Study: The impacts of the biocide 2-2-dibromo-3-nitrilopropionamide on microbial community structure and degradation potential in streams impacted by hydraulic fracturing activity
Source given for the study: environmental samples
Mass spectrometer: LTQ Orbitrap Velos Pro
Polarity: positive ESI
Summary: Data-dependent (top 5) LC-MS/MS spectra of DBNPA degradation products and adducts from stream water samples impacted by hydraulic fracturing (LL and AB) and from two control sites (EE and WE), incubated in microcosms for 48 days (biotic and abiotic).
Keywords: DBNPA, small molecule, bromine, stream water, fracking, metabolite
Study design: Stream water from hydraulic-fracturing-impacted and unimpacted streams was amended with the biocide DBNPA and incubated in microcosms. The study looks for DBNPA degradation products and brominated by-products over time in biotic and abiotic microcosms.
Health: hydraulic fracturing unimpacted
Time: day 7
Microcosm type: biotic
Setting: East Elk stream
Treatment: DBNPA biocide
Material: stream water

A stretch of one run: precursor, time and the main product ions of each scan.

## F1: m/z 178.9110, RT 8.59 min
Mass|I
178.9115|100
169.9058|5
162.0298|3
161.0961|1
161.0597|1
160.9711|1
136.0506|3
120.0236|3
119.0856|1

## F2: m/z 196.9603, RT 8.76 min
Mass|I
194.9022|3
187.9191|4
184.9128|4
180.9280|10
180.9095|23
180.0404|76
178.9195|5
178.9093|17
172.8822|4
170.9324|9
170.9140|41
170.0027|15
169.9430|4
169.9060|9
168.9187|25
166.9010|4
153.0238|7
152.9246|4
152.9035|5
137.0344|5
123.0808|4
120.0236|100
105.9348|4
99.8538|4
98.9842|51
93.9843|3
80.9713|6
77.9895|3

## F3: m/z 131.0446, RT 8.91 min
Mass|I
120.0236|77
112.9558|100
89.9396|3

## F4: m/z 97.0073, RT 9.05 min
Mass|I
97.0076|13
78.9970|100

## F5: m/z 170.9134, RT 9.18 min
Mass|I
170.9142|100
161.9983|2
154.0498|2
153.0658|2
152.9036|16
152.8637|1
152.1071|1
143.9874|2
138.0342|1
120.0237|25

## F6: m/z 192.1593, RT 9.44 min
Mass|I
176.0455|5
175.1522|100
174.1489|16
157.1416|12
120.0237|32

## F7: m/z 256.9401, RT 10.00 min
Mass|I
240.1231|76
239.9202|5
239.1749|3
239.1388|6
238.9174|54
230.9347|8
229.0529|21
228.9436|7
212.9247|100
211.0424|18
210.9329|11
197.9746|5
120.0237|21

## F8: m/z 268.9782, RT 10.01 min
Mass|I
268.9767|6
252.9644|78
251.9669|43
251.8766|11
251.0243|14
250.9896|100
226.9513|5
225.0103|32
223.7749|5
206.9996|12
197.9246|9
190.9402|8
189.9556|12
187.9572|9
138.0342|14
136.0616|9
120.0236|67
65.9241|6
64.0584|5

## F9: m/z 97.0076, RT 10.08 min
Mass|I
97.0076|11
78.9970|100
60.9865|3

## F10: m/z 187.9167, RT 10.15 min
Mass|I
187.9168|45
171.1255|20
169.9063|100
168.9223|5
120.0237|24

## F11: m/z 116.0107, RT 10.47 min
Mass|I
98.0965|100
58.0646|5

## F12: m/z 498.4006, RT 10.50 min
Mass|I
480.7813|8
480.7271|100
480.6884|20
479.7408|9
453.7000|9
453.3466|6
435.6893|7
416.8118|6
355.0932|6
276.7756|5
258.7179|4
228.1372|4
205.0142|5
127.8841|4

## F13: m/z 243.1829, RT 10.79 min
Mass|I
226.1439|8
225.1597|6
215.1517|19
193.1385|100
173.1230|10
163.9945|3
123.1169|4

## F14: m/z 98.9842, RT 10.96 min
Mass|I
89.8938|40
86.9850|36
77.9424|35
72.9054|38
72.0444|85
71.0492|100
59.9954|39
58.0646|84

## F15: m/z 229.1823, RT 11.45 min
Mass|I
211.1716|100
209.1651|27
120.0236|31
58.0646|5

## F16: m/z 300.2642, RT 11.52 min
Mass|I
290.8609|12
284.8839|20
282.9250|9
282.8744|100
282.0322|7
274.8875|30
273.8919|19
256.8768|10
255.9234|27
255.8804|10
255.1337|20
239.9957|13
227.1762|30
225.1600|30
202.0484|33
193.1684|10
170.1156|8
145.9140|8
128.9160|7
128.1433|42
121.8507|7
120.0237|74
78.9406|9

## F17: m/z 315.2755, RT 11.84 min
Mass|I
304.8660|4
304.3311|3
297.8267|7
297.1391|100
271.0632|23
270.8393|41
270.1533|12
269.1443|6
252.8285|50
241.8487|5
241.0037|23
227.1756|25
207.8691|6
189.8774|4
176.8388|5
162.9072|3
153.1208|4
133.1630|5
120.0237|50
109.8831|3
88.0879|4
83.0350|4

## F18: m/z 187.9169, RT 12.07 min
Mass|I
187.9168|42
171.1254|12
170.1542|5
170.1179|6
169.9063|100
159.9754|5
145.1014|4
144.0107|16
120.0237|24
100.1120|4

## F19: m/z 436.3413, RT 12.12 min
Mass|I
418.7711|9
418.3260|47
417.7912|7
417.3227|26
337.2316|100
336.2281|86
335.2441|5
326.2789|4
228.1597|4
227.1949|22
226.1915|48
211.1526|10
210.1681|12
210.1490|15
209.1651|22
120.0237|17

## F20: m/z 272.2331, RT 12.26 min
Mass|I
256.1740|67
256.1183|19
256.0209|5
255.9126|5
255.1705|8
255.1340|100
241.1541|3
239.1390|12
238.1070|7
237.1241|8
228.1232|43
228.0798|4
226.1075|4
214.1074|11
210.1124|5
203.1386|5
201.9741|5
201.1234|9
200.0920|13
196.0980|5
184.0970|14
183.1125|4
182.0811|4
170.0814|7
128.0706|5
120.0237|23
114.0917|5
100.0757|16
96.0809|7

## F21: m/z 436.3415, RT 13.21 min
Mass|I
418.7724|6
418.3258|43
417.7913|7
417.3227|26
337.2317|95
336.2282|100
335.2433|5
326.2796|5
228.1595|3
227.1949|22
226.1915|54
211.1523|8
210.1684|13
210.1490|18
209.1649|29
120.0236|11

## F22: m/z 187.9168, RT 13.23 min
Mass|I
187.9168|51
173.0837|4
171.1257|15
170.1189|5
169.9063|100
160.8763|5
160.0060|5
159.9751|13
144.0107|37
143.1488|3
136.0058|4
120.0237|30
70.1008|3
65.9771|3

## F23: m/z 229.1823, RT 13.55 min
Mass|I
211.1716|100
209.1650|22
136.0055|5
126.9050|4
120.0237|38
118.1137|3
73.9814|3
58.0647|3

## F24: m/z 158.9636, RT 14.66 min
Mass|I
158.9633|58
152.0446|3
141.1104|12
140.9529|57
140.1070|35
137.8618|3
136.0067|3
128.9509|16
124.9672|22
120.0236|28
116.9764|6
115.0950|5
114.9715|35
114.0914|17
106.9923|6
96.9609|100
87.9563|4
68.0279|4

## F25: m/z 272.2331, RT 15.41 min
Mass|I
256.1740|100
256.1537|5
256.1180|5
255.9125|8
255.1701|27
255.1338|11
241.1906|5
228.1231|9
223.1808|9
210.1497|4
201.9738|4
184.0906|4
142.0861|3
120.0237|15
114.1278|17

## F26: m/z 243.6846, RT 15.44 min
Mass|I
227.9358|3
226.1439|44
225.9775|4
225.1597|18
215.1516|17
207.1494|4
196.9536|15
193.1386|100
184.1697|3
181.9300|3
173.1230|8
163.9945|4
128.1072|3
123.1169|37
120.0237|5

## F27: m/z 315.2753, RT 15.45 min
Mass|I
298.1761|100
297.8263|7
297.1810|8
297.1392|27
271.0633|11
270.8385|31
270.1513|5
253.8361|7
252.8281|31
241.0029|8
227.1757|17
223.9959|6
202.8061|5
179.8033|4
138.8516|5
137.1575|5
120.0236|37
112.0615|4
102.9598|4
99.9990|5
92.9091|4
82.0443|4
77.1129|4

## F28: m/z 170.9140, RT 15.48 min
Mass|I
170.9141|100
154.0495|6
152.9034|15
120.1231|3
120.0237|13
119.9228|3
74.8827|3
53.9688|3
50.0561|4

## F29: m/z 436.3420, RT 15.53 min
Mass|I
418.3258|42
417.7902|5
417.3226|20
391.2837|3
337.2317|100
336.2281|90
335.2434|3
326.2803|5
227.1948|31
226.1914|55
211.1524|7
210.1679|14
210.1490|17
209.1648|33
166.1590|4
120.0237|8

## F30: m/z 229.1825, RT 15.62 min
Mass|I
212.0652|5
211.1716|100
209.1648|25
206.8974|5
200.1857|4
176.1851|4
148.8443|4
136.0954|4
131.1642|4
128.0179|4
120.0236|31
118.0567|4
95.0299|4
75.0629|4
64.0788|4
63.8875|4

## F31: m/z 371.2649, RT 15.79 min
Mass|I
355.2422|100
354.2393|9
353.2911|6
343.3068|9
338.2156|24
337.2312|7
255.1704|12
245.2057|6
244.2020|4
228.1792|3
227.1754|8
209.1648|12

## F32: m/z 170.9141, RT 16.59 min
Mass|I
170.9142|100
156.1922|2
154.0494|3
152.9036|19
138.9441|2
136.0056|4
122.0325|3
120.0237|21
114.9593|3
103.9062|3
56.9466|3
54.9644|2

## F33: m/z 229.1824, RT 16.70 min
Mass|I
211.1716|100
209.1645|23
206.0809|4
199.2369|4
171.9302|4
161.9908|4
139.1293|3
120.0237|43
119.9950|4
109.0045|4
103.9973|4
101.1382|4
101.1155|7
100.0227|4
85.0412|4
71.9294|3
60.9733|3
54.0337|4
51.0019|4

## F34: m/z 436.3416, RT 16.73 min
Mass|I
418.3259|39
417.3225|28
337.2316|100
336.2282|96
335.2447|6
326.2805|4
227.1949|26
226.1914|53
211.1523|9
210.1681|11
210.1488|15
209.1649|27
182.1544|3
120.0237|9

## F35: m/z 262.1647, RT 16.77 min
Mass|I
249.9729|8
247.8941|37
245.8402|8
244.1912|10
244.1162|7
239.1543|13
234.9142|6
219.8611|35
218.9275|25
218.8676|8
216.9594|10
209.8613|8
200.9172|15
198.1572|7
194.9764|6
190.8731|9
181.9510|100
180.9540|7
173.9985|8
136.0059|8
120.0236|58
119.9743|9
90.9208|9
72.0086|6

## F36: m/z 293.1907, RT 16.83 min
Mass|I
274.9308|11
259.9073|3
234.1778|5
206.1462|4
202.1075|21
193.1385|100
123.1169|5
120.0236|4

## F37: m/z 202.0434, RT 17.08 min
Mass|I
197.9260|6
192.9216|9
184.1331|3
184.0759|12
173.9258|5
146.1179|4
145.0497|21
120.0237|15
109.0478|5
108.0444|100

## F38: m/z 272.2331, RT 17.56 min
Mass|I
256.1739|100
256.1180|9
255.9114|9
255.1703|31
255.1337|14
254.9305|6
241.1909|9
228.1230|5
228.0801|8
223.1805|13
210.1494|8
201.9743|4
184.0908|4
136.0050|4
120.0237|18
114.1278|25
100.0756|5
91.9781|3

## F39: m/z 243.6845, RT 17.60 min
Mass|I
227.9355|9
227.1754|7
226.1438|42
225.9774|3
225.1596|17
215.1516|23
209.1645|7
207.1490|4
196.9535|29
193.1385|100
184.1694|4
181.9300|8
173.1229|9
128.1070|3
124.1203|3
123.1169|47
120.0236|6

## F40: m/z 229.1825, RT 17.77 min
Mass|I
222.7647|3
211.1715|100
209.1651|29
206.8275|3
201.8180|4
199.8388|4
183.1962|4
176.2295|4
174.1120|4
136.1520|4
136.0051|7
120.0237|28
100.1120|4
99.9714|4
90.0154|4
83.9062|4
83.0872|3
63.9886|5
